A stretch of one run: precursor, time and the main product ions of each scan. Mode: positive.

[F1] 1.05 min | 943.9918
(943.9999;100);(314.0994;24);(480.4891;23);(421.0063;21);(693.1037;21);(410.1078;20);(710.6902;20);(497.4633;17)
(713.1350;17);(680.1340;16);(911.8599;15);(704.9523;15);(858.8168;15);(725.0265;15)

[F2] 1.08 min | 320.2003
(292.1373;100);(240.1282;79);(209.0595;68);(231.0140;65);(280.1360;61);(277.0634;56);(246.1305;51);(236.1116;47)
(238.1218;46);(243.1020;46);(277.0948;46);(234.1286;44);(218.0989;42);(291.7569;41)

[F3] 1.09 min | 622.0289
(622.0304;100);(540.0060;36);(558.0135;14);(477.9797;14);(465.1500;11);(325.0901;9);(418.0489;9);(393.9734;8)
(242.8793;8);(346.9480;8);(197.8929;8);(235.9813;8);(396.9759;8);(232.9238;8)

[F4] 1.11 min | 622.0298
(622.0275;100);(540.0135;23);(619.4865;11);(558.0113;10);(465.0522;9);(389.1827;8);(353.9545;8);(414.1331;7)
(377.0974;7);(370.0351;7);(350.0907;7);(400.9537;7);(564.1382;6);(479.1628;6)

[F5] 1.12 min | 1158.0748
(237.0726;100);(943.9844;24);(238.0807;15);(722.4700;12);(239.0932;12);(453.9297;11);(945.0131;10);(811.1108;10)
(770.5098;10);(729.9318;9);(795.5645;9);(771.0471;9);(240.1180;9);(241.1027;9)

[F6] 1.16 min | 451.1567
(237.0720;100);(297.2350;14);(277.0824;13);(278.0644;13);(327.1827;12);(302.1575;11);(261.0210;10);(201.1365;10)
(355.0715;9);(255.1031;9);(265.1076;9);(290.1202;8);(302.9591;8);(325.1606;8)

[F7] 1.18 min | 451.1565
(237.0726;100);(238.0711;23);(211.0372;16);(288.9955;11);(345.0852;11);(294.0984;10);(223.0812;10);(236.9731;10)
(229.0444;10);(260.0857;9);(338.1714;9);(349.3446;8);(215.0899;8);(223.0492;8)

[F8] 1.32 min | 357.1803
(357.1801;100);(355.1614;6);(236.1174;5);(211.0961;4);(213.1076;4);(237.1041;4);(179.0486;4);(293.0701;4)
(341.2369;3);(203.0694;3);(289.1205;3);(289.0638;3);(354.0634;3);(264.1170;2)

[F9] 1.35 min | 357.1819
(357.1827;100);(355.1593;16);(341.2364;14);(197.0789;14);(183.0711;11);(251.1199;11);(198.0524;10);(339.1742;9)
(223.0380;9);(295.0898;9);(327.1198;9);(322.1269;9);(208.1094;8);(229.0068;8)

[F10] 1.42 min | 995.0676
(922.0076;100);(923.0112;17);(456.5459;15);(764.1179;12);(733.0352;11);(774.7186;11);(600.0437;10);(387.0727;9)
(831.1027;9);(776.0906;9);(947.0444;8);(561.0804;8);(743.9778;8);(677.0513;7)

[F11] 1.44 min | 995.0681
(922.0110;100);(924.0223;17);(237.0715;16);(922.9977;15);(339.1516;12);(806.8573;12);(561.1063;12);(238.0612;11)
(520.0565;10);(512.8975;10);(225.1053;10);(814.8337;10);(689.0136;10);(336.1492;9)

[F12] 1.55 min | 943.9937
(944.0016;100);(674.5927;27);(640.9955;19);(580.9862;19);(331.1292;18);(603.9897;18);(526.0294;17);(528.1245;16)
(237.0766;15);(302.1862;14);(409.0704;14);(332.0316;14);(294.9204;14);(617.9646;14)

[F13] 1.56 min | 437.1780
(237.0723;100);(223.0988;17);(243.0777;12);(238.0768;10);(393.0259;10);(225.0725;9);(266.9673;9);(282.1187;8)
(295.0944;8);(287.1072;7);(210.0160;7);(271.0721;7);(395.1347;7);(237.0049;6)

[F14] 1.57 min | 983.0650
(922.0112;100);(923.0153;20);(237.0744;14);(922.0993;14);(445.1009;9);(922.2015;9);(848.0207;8);(574.1092;8)
(687.8795;7);(464.0486;7);(555.5610;7);(238.0729;7);(485.0328;7);(713.0139;7)

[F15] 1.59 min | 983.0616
(922.0134;100);(237.0670;14);(923.0085;11);(377.1000;10);(597.5113;9);(610.8627;8);(655.0889;7);(584.4992;6)
(662.9904;6);(455.9411;6);(252.0954;6);(250.0693;5);(897.3095;5);(471.2487;5)

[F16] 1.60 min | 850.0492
(808.0032;100);(809.0065;26);(237.0734;11);(511.0492;8);(495.0442;6);(496.8476;5);(808.1204;5);(519.1586;5)
(373.0855;5);(421.0368;5);(413.0878;4);(468.8764;4);(506.0402;4);(826.8065;4)

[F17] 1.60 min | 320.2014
(233.0780;100);(236.1106;96);(195.0201;70);(245.0738;52);(262.0614;48);(247.0889;45);(271.0472;45);(269.0286;42)
(291.0753;41);(222.9448;38);(167.0739;36);(234.0729;36);(228.0880;25);(182.9884;25)

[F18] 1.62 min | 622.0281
(622.0291;100);(476.0020;16);(407.1772;16);(393.9656;16);(435.1645;11);(328.9592;10);(540.0105;10);(309.9656;9)
(386.9221;9);(475.1621;9);(409.1305;9);(364.9935;8);(237.0698;8);(331.0845;8)

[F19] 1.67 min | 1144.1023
(223.0956;100);(943.9892;44);(237.0739;22);(945.0316;16);(747.9685;15);(848.5870;15);(812.3074;13);(337.0977;13)
(619.0727;13);(758.2194;12);(944.0544;12);(728.0799;11);(948.0215;11);(787.0188;11)

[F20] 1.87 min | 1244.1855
(323.1714;100);(324.1738;35);(299.0565;15);(982.2997;14);(747.1522;13);(1197.4908;11);(798.8043;11);(559.1284;11)
(1185.3855;11);(254.1320;10);(880.1176;10);(215.0889;10);(666.0199;10);(1046.6938;9)

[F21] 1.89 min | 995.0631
(922.0045;100);(923.0026;72);(729.9035;22);(237.0770;17);(491.2173;17);(606.9448;14);(589.0205;13);(731.0696;13)
(728.1011;12);(563.0438;11);(759.8475;11);(658.0856;11);(924.0076;10);(776.9075;10)

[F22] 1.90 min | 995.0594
(922.0030;100);(923.0457;19);(778.9283;11);(295.1506;11);(922.3427;11);(673.3079;11);(922.9815;10);(443.1415;9)
(797.5110;9);(883.9752;9);(625.0269;9);(554.9991;9);(811.0098;9);(622.9824;8)

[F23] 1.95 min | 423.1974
(223.0921;100);(226.1400;23);(281.0245;17);(204.9980;14);(207.0684;14);(334.9211;14);(383.0547;13);(323.1687;13)
(224.0978;12);(397.2325;12);(176.0693;12);(231.0621;12);(263.0464;12);(278.0422;11)

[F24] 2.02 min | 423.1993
(223.0931;100);(271.0867;16);(208.0646;15);(383.1540;15);(223.1320;14);(386.9503;13);(248.0496;11);(417.9865;11)
(267.0827;11);(189.0441;10);(195.0783;10);(199.1134;10);(186.0967;9);(319.2202;9)

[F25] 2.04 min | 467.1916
(267.0830;100);(268.0862;34);(257.0340;23);(264.0869;21);(267.1496;20);(214.0557;17);(245.1452;17);(227.9923;16)
(263.0490;15);(312.1144;14);(294.1886;13);(337.2322;12);(275.0327;12);(269.1347;10)

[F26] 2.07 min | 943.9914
(943.9788;100);(424.4730;30);(323.1848;27);(937.4987;18);(439.0492;16);(223.0777;16);(451.4893;15);(627.0237;15)
(353.1159;14);(659.8139;13);(595.8299;13);(385.1520;13);(702.0099;13);(731.4327;13)

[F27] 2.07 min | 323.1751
(323.1759;100);(236.1053;22);(184.0756;9);(196.0757;8);(237.1104;7);(195.0687;5);(292.1517;5);(238.1211;5)
(287.1710;5);(280.1270;4);(262.1305;4);(319.0857;4);(191.1340;4);(194.0627;3)

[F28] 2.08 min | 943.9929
(943.9830;100);(461.1990;12);(685.9716;12);(500.0162;12);(267.1064;11);(382.1142;10);(225.0338;10);(439.1560;9)
(235.0803;9);(707.1979;9);(800.0492;8);(511.9482;8);(689.7511;8);(741.1841;6)

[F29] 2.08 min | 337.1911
(337.1909;100);(220.1143;12);(229.0518;11);(219.0194;10);(262.9712;8);(276.1765;8);(210.0924;8);(276.1423;8)
(301.1359;8);(256.2537;7);(223.0374;7);(202.0471;7);(205.0222;7);(238.1266;6)

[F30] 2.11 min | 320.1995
(238.1213;100);(177.0621;82);(206.0698;79);(210.0957;69);(195.0557;69);(195.0890;64);(236.1133;57);(188.0688;55)
(198.0860;53);(193.0855;51);(234.0956;50);(235.0552;50);(222.0871;46);(295.0260;41)

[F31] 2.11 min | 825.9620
(825.9681;100);(579.5179;26);(631.7870;22);(694.0622;18);(283.0036;16);(682.0043;16);(756.2379;15);(381.1004;15)
(365.1724;14);(748.7518;14);(454.0867;14);(513.0942;13);(581.0228;13);(789.9903;13)

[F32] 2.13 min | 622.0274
(622.0279;100);(477.9908;17);(540.0149;17);(371.0727;12);(378.1441;10);(392.9713;10);(445.0388;10);(548.0936;10)
(388.1890;10);(475.9796;9);(564.0999;9);(323.1731;9);(326.1192;9);(476.9827;9)

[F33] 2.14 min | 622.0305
(622.0303;100);(540.0005;28);(399.0381;14);(257.0700;9);(323.1961;9);(317.2065;9);(412.3971;9);(197.0501;8)
(390.4262;8);(389.1208;8);(339.1709;7);(193.1302;7);(455.9865;6);(421.0065;6)

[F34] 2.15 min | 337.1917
(337.1938;100);(238.1238;12);(293.1693;11);(189.0871;8);(249.9957;8);(255.8723;8);(210.0928;7);(237.0755;7)
(232.1186;6);(255.0572;6);(196.0744;6);(262.1268;6);(200.0955;6);(292.1333;6)

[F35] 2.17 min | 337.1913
(337.1913;100);(238.1238;14);(236.1117;8);(183.1063;5);(198.0907;5);(307.1167;5);(185.0936;4);(227.0802;4)
(250.1065;4);(251.1270;4);(272.0959;4);(237.1116;4);(248.1242;4);(210.0919;3)

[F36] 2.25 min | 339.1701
(337.1990;100);(250.1237;53);(251.1181;47);(254.1215;45);(306.1515;45);(211.0952;42);(169.0298;39);(195.1189;39)
(325.2187;37);(225.1319;35);(304.1616;34);(337.1577;33);(177.1582;32);(205.1963;26)

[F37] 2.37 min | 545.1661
(301.0722;100);(323.1769;42);(267.1203;37);(267.0823;22);(303.0680;20);(309.1667;16);(348.0759;13);(353.0583;12)
(235.0630;12);(483.1220;12);(308.1295;11);(229.0929;10);(404.4878;10);(349.1316;9)

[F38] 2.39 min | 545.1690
(301.0738;100);(267.0800;49);(323.1803;27);(324.1817;24);(302.0748;17);(378.0814;14);(323.0560;12);(278.0889;12)
(360.0256;12);(263.1257;11);(233.1453;11);(259.0312;11);(237.0218;9);(467.5389;9)

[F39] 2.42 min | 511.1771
(267.0847;100);(323.1682;27);(363.1425;16);(268.0831;16);(354.1013;16);(235.0596;16);(285.1006;15);(287.0245;15)
(269.1379;14);(269.8008;14);(199.0443;13);(269.0909;13);(377.8912;13);(243.9393;13)

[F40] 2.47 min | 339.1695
(339.1669;100);(236.1073;62);(210.0906;51);(251.1331;33);(262.1245;32);(279.1252;29);(235.1286;24);(218.0956;24)
(179.0830;22);(184.0549;21);(208.0742;21);(280.1335;20);(226.1339;20);(249.1144;20)

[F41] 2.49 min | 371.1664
(342.1556;100);(338.1579;36);(311.1340;34);(325.1549;30);(369.1805;29);(173.1387;28);(295.1420;25);(266.1216;24)
(263.1309;22);(257.1193;22);(371.1624;22);(309.1018;20);(254.1328;20);(189.0918;19)

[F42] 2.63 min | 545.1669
(301.0723;100);(267.1227;18);(267.0911;15);(268.0900;9);(321.1087;7);(353.0662;7);(193.0514;7);(268.1182;6)
(420.6768;6);(287.0480;5);(269.1396;5);(292.1490;4);(282.1371;4);(302.0711;4)

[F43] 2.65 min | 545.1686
(301.0724;100);(267.0839;38);(302.0786;22);(267.1185;16);(235.0578;11);(468.1287;10);(179.1084;10);(269.1339;9)
(295.1789;8);(267.1584;8);(313.0865;8);(361.1547;8);(297.1328;8);(354.2162;8)

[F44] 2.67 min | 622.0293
(622.0259;100);(540.0048;25);(345.1758;23);(455.9993;17);(351.9547;15);(378.1511;14);(213.0710;14);(283.0020;13)
(458.4301;13);(297.1287;13);(320.1135;13);(477.9778;12);(346.1070;12);(384.0717;11)

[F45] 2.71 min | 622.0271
(622.0332;100);(213.0735;16);(540.0080;15);(238.0714;14);(558.0071;14);(497.0756;14);(434.0928;13);(418.0638;12)
(365.1475;11);(375.1555;11);(258.0138;10);(305.1400;9);(559.0386;9);(460.1604;9)

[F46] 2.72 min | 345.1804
(345.1815;100);(327.1828;18);(343.1751;17);(222.1323;16);(343.1967;16);(201.0627;15);(188.0960;15);(258.1220;14)
(179.0403;12);(225.0331;12);(265.0753;12);(229.0353;12);(326.0223;11);(180.9964;10)

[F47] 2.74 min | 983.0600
(922.0117;100);(923.0253;29);(732.0458;18);(198.0729;16);(638.0316;15);(684.6843;14);(262.1080;14);(736.5876;14)
(565.1348;14);(530.0880;13);(289.0746;12);(373.0891;12);(741.1220;11);(783.6779;11)

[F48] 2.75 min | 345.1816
(345.1796;100);(213.0901;11);(343.2227;11);(197.1001;11);(249.0711;11);(282.1730;11);(221.1343;11);(320.9508;10)
(222.0868;10);(223.0383;10);(186.0573;10);(309.0753;9);(327.1717;9);(343.1589;9)

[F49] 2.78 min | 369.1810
(292.1544;100);(338.1580;64);(369.1761;62);(291.1461;61);(340.1795;41);(367.2047;38);(248.1072;37);(337.1594;33)
(295.1443;27);(211.0963;27);(309.1169;27);(333.1169;27);(260.1015;26);(236.1087;25)

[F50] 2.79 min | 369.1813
(292.1593;100);(369.1827;78);(338.1638;76);(249.1110;56);(337.1579;41);(291.1447;36);(261.1075;36);(295.1454;28)
(260.1032;26);(250.1168;26);(340.1774;25);(293.1682;25);(264.1186;23);(277.1326;22)

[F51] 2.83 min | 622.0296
(622.0298;100);(540.0023;48);(339.1664;19);(310.1208;16);(426.2121;14);(197.0932;14);(519.2122;14);(417.1866;13)
(339.1349;13);(245.0820;13);(387.1875;13);(433.0111;13);(331.1189;12);(437.0182;12)

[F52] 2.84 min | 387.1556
(339.1350;100);(291.1505;35);(309.1230;29);(310.1224;18);(340.1398;15);(295.1425;14);(354.1666;13);(292.1506;11)
(324.1356;11);(265.1290;11);(235.0947;9);(251.0585;9);(276.1260;8);(369.1212;8)

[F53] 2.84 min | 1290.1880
(369.1808;100);(370.1812;41);(372.1927;15);(307.1060;13);(371.1936;13);(344.2209;13);(922.7007;12);(1161.9880;12)
(413.1335;12);(431.1616;11);(309.0918;11);(339.1068;11);(220.0777;10);(1066.7844;10)

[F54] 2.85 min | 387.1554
(339.1371;100);(291.1499;49);(309.1252;32);(387.1544;19);(323.1471;17);(295.1428;16);(340.1380;13);(296.1470;13)
(249.1074;12);(222.0983;11);(356.1671;11);(250.1024;11);(385.1731;11);(292.1498;10)

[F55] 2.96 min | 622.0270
(622.0293;100);(213.0723;11);(379.1710;10);(393.9709;10);(547.1402;9);(231.1137;9);(202.0420;8);(180.1063;8)
(367.0266;8);(337.1284;7);(303.0818;7);(295.1274;7);(402.1191;7);(289.0329;7)

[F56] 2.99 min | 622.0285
(622.0316;100);(558.0185;32);(340.1854;19);(371.1996;19);(364.0865;18);(238.0507;16);(339.1352;16);(248.9110;16)
(349.0795;16);(412.1496;15);(397.2070;15);(573.0850;15);(509.2178;14);(377.1417;14)

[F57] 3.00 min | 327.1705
(327.1685;100);(325.1607;33);(221.0830;17);(199.1107;17);(295.1714;16);(229.0774;14);(203.0996;14);(211.0384;14)
(250.0911;13);(226.0876;13);(181.1003;12);(289.0971;12);(173.0593;11);(188.0700;11)

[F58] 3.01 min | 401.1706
(353.1501;100);(401.1735;56);(370.1495;52);(335.1380;41);(323.1392;38);(306.1137;36);(212.0703;34);(399.1949;28)
(354.1546;27);(246.0990;19);(307.1184;19);(352.1458;19);(213.0777;18);(311.1401;13)

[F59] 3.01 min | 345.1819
(345.1805;100);(188.0702;13);(327.1668;12);(281.1583;10);(285.1206;6);(229.1005;6);(269.0589;6);(254.1392;6)
(183.1037;6);(328.2348;6);(238.0846;6);(249.0624;5);(237.0670;5);(240.0941;5)

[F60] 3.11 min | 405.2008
(343.1631;100);(355.1663;30);(344.1699;29);(265.1400;14);(339.1381;11);(189.0892;11);(252.1006;11);(312.1115;10)
(277.1295;10);(345.1727;10);(197.1347;10);(292.0835;9);(344.1291;9);(265.0994;9)

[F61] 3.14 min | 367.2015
(336.1810;100);(305.1650;65);(367.1977;53);(338.1743;34);(247.0972;30);(337.1920;29);(215.1879;26);(306.1636;26)
(365.1659;26);(249.1026;23);(303.1531;23);(262.1208;23);(276.1588;23);(180.1004;23)

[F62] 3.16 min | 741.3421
(353.1860;100);(322.1674;28);(354.1884;14);(323.1748;8);(339.1734;8);(400.0975;4);(386.1785;4);(419.0898;4)
(313.1253;4);(359.1329;3);(468.1874;3);(273.1126;3);(497.0733;3);(304.0107;3)

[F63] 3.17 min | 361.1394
(176.0660;100);(284.1155;94);(241.0993;64);(240.1036;63);(204.0914;62);(267.1716;60);(330.1214;58);(229.1257;55)
(222.0761;55);(237.1676;51);(301.1796;51);(215.1407;47);(226.0872;47);(209.0852;43)

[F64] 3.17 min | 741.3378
(353.1857;100);(322.1678;38);(354.1895;38);(339.1683;19);(323.1730;7);(385.1714;5);(469.2263;5);(340.1716;5)
(343.1600;4);(355.1894;4);(301.1036;4);(353.2608;4);(473.2620;4);(334.9623;3)

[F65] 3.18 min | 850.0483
(807.9990;100);(339.1660;15);(809.0204;13);(353.1833;8);(579.5759;6);(197.1205;6);(355.1473;6);(371.0244;6)
(331.1228;5);(511.1994;5);(447.1412;5);(421.1882;5);(502.0479;5);(391.1591;5)

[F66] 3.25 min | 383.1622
(291.1521;100);(180.1015;89);(381.1873;57);(203.0669;49);(248.1038;49);(319.1527;38);(335.1407;35);(337.1518;31)
(250.1118;30);(222.0871;29);(194.0827;28);(261.1039;27);(265.1429;23);(264.1379;21)

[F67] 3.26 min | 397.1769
(309.1612;100);(253.1180;29);(343.1959;26);(228.1117;24);(323.1161;23);(366.1602;22);(261.1092;21);(323.1414;21)
(223.0815;21);(283.1747;21);(397.1736;20);(204.1020;20);(283.0737;20);(335.1379;20)

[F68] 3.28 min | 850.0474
(808.0030;100);(808.9955;31);(433.2781;10);(529.1785;10);(438.1782;9);(601.0991;9);(322.1684;9);(812.3889;9)
(411.1141;9);(365.1126;8);(463.1544;8);(650.5074;8);(561.2911;8);(559.0186;8)

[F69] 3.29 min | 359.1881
(326.1638;100);(295.1441;89);(327.1662;36);(254.1171;32);(253.1108;29);(255.1152;27);(296.1466;20);(298.1660;14)
(328.1671;13);(309.1606;12);(226.0847;11);(255.0861;8);(357.1853;8);(269.1306;8)

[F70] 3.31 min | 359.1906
(326.1642;100);(295.1443;79);(327.1682;45);(254.1172;43);(253.1089;32);(255.1165;26);(296.1475;22);(213.0763;17)
(297.1209;11);(256.1222;10);(226.0883;10);(243.1155;9);(298.1643;9);(328.1664;7)

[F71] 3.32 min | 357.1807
(326.1623;100);(295.1434;65);(254.1143;24);(327.1668;21);(255.1124;20);(253.1132;17);(296.1487;11);(278.1150;5)
(298.1678;5);(281.1345;4);(310.1648;4);(328.1693;4);(357.1786;4);(269.1263;4)

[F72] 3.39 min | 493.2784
(313.1451;100);(253.1249;63);(225.1255;32);(253.1563;30);(343.1927;26);(331.1490;25);(283.1683;22);(314.1487;19)
(254.1244;17);(223.1129;17);(201.0863;16);(383.2016;16);(225.0869;15);(226.1294;15)

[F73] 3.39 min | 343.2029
(343.2027;100);(341.1869;14);(210.0894;11);(201.0928;10);(199.0879;10);(225.0773;9);(208.0814;9);(191.1362;9)
(217.0085;9);(219.0998;9);(188.1024;9);(211.1011;9);(226.1352;8);(221.0462;8)

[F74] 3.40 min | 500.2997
(500.2972;100);(484.2980;29);(482.2910;29);(299.0801;24);(456.3035;21);(308.6794;20);(317.1738;18);(498.2687;17)
(184.0753;17);(334.1888;17);(369.9749;16);(461.1521;16);(497.2651;14);(317.1397;14)

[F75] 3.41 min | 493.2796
(313.1451;100);(225.1251;62);(305.1546;53);(343.1919;26);(362.2252;25);(251.1096;22);(253.1255;22);(379.2236;20)
(259.1300;20);(332.1797;20);(331.1602;19);(277.1786;18);(393.2499;18);(200.0296;17)

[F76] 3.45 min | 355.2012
(324.1832;100);(277.1334;61);(295.1417;51);(326.1638;47);(322.1696;37);(253.1099;34);(296.1486;27);(325.1812;27)
(298.1681;27);(248.1023;24);(227.1492;24);(297.1562;22);(294.1107;22);(296.1917;21)

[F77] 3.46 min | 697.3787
(473.3257;100);(489.3196;68);(249.1501;54);(453.3031;50);(435.2857;47);(231.1364;44);(454.3020;38);(471.3133;37)
(490.3271;28);(189.1247;23);(173.1312;22);(474.3259;21);(455.3135;21);(203.1436;20)

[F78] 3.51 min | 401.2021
(341.1522;100);(339.1692;66);(352.1732;61);(295.1490;60);(370.1917;55);(277.1391;54);(177.1191;41);(324.1817;40)
(237.0850;37);(355.1710;33);(177.0783;32);(304.1515;31);(247.1320;31);(247.0987;30)

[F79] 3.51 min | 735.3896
(735.3915;100);(573.3425;53);(574.3466;18);(345.2025;12);(342.1547;11);(187.1116;11);(475.3336;10);(409.1618;10)
(387.1916;9);(465.1824;9);(405.1915;9);(401.2003;9);(552.7308;9);(333.6865;9)

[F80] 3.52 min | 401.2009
(401.1969;100);(277.1348;36);(295.1501;22);(352.1823;18);(370.1857;17);(341.1466;16);(277.1080;14);(323.1350;14)
(264.0999;14);(337.1264;14);(342.1935;13);(243.0910;13);(325.1599;13);(269.0923;12)

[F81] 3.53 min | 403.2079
(401.1936;100);(385.1981;50);(386.2006;49);(313.1532;40);(354.1855;36);(370.2000;36);(277.1054;36);(295.1527;30)
(269.0873;28);(352.1372;25);(277.1338;24);(352.1776;24);(237.1124;22);(259.0785;21)

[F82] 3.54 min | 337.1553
(337.1531;100);(262.1259;46);(236.1037;40);(317.1917;36);(248.1032;34);(250.1210;30);(215.0827;28);(280.1303;26)
(259.1277;23);(224.1097;21);(274.1292;20);(192.1053;19);(279.1442;18);(204.1073;18)

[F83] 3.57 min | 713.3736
(505.3176;100);(506.3154;53);(459.3104;45);(489.3173;37);(469.3032;34);(515.2981;22);(374.1806;22);(490.3296;19)
(383.2184;18);(365.2052;14);(373.1780;14);(267.1606;14);(470.2943;13);(474.1627;13)

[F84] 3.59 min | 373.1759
(313.1201;100);(342.1573;64);(213.0797;40);(344.1690;26);(214.0822;24);(314.1192;23);(323.1768;20);(293.1739;17)
(259.0842;14);(268.0983;14);(315.1279;14);(198.0522;13);(313.1642;12);(190.0865;12)

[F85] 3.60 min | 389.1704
(243.1109;100);(283.1432;75);(341.1873;74);(255.1122;50);(205.1293;49);(284.1476;43);(242.1056;42);(312.1463;40)
(239.0926;40);(329.1809;37);(295.1418;35);(312.1824;35);(340.1728;34);(311.1430;34)

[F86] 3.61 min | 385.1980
(205.1287;100);(323.1360;40);(183.1480;29);(338.1635;25);(293.1269;24);(222.0952;21);(257.1555;19);(201.1281;18)
(252.1920;18);(296.1285;18);(252.0953;18);(198.0680;17);(231.0668;17);(368.1327;17)

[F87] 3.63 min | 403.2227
(355.2017;100);(356.2043;37);(313.1588;16);(372.2027;14);(343.1995;9);(344.2085;9);(325.1448;9);(269.0908;9)
(182.1524;9);(189.0467;8);(241.0969;8);(278.1017;8);(239.0594;8);(233.1154;8)

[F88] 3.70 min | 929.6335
(429.3001;100);(447.3088;87);(331.2268;23);(430.2982;22);(448.3141;19);(411.2870;11);(303.1974;7);(412.2946;6)
(431.3086;5);(332.2307;4);(663.2390;4);(413.2932;3);(449.3077;3);(553.6729;3)

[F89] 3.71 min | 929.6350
(429.3014;100);(447.3119;56);(430.3013;34);(331.2256;21);(303.1929;11);(411.2932;11);(448.3073;10);(301.1743;6)
(487.2813;6);(600.7234;5);(431.3011;5);(529.2916;5);(305.2127;5);(463.1981;5)

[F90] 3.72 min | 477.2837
(313.1427;100);(253.1221;63);(271.1321;51);(314.1472;51);(315.1553;44);(363.2303;35);(279.1359;34);(245.1160;34)
(385.1934;31);(251.1034;31);(265.1282;31);(441.2663;31);(227.1394;29);(255.1785;28)

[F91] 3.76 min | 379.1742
(255.1394;100);(379.1696;58);(259.1378;35);(297.1495;33);(195.1254;33);(173.0669;31);(211.1126;30);(225.1263;29)
(301.1803;24);(274.1540;24);(256.2685;22);(201.0659;21);(237.0793;20);(204.0932;20)

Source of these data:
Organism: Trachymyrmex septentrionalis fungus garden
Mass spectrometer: maXis
Study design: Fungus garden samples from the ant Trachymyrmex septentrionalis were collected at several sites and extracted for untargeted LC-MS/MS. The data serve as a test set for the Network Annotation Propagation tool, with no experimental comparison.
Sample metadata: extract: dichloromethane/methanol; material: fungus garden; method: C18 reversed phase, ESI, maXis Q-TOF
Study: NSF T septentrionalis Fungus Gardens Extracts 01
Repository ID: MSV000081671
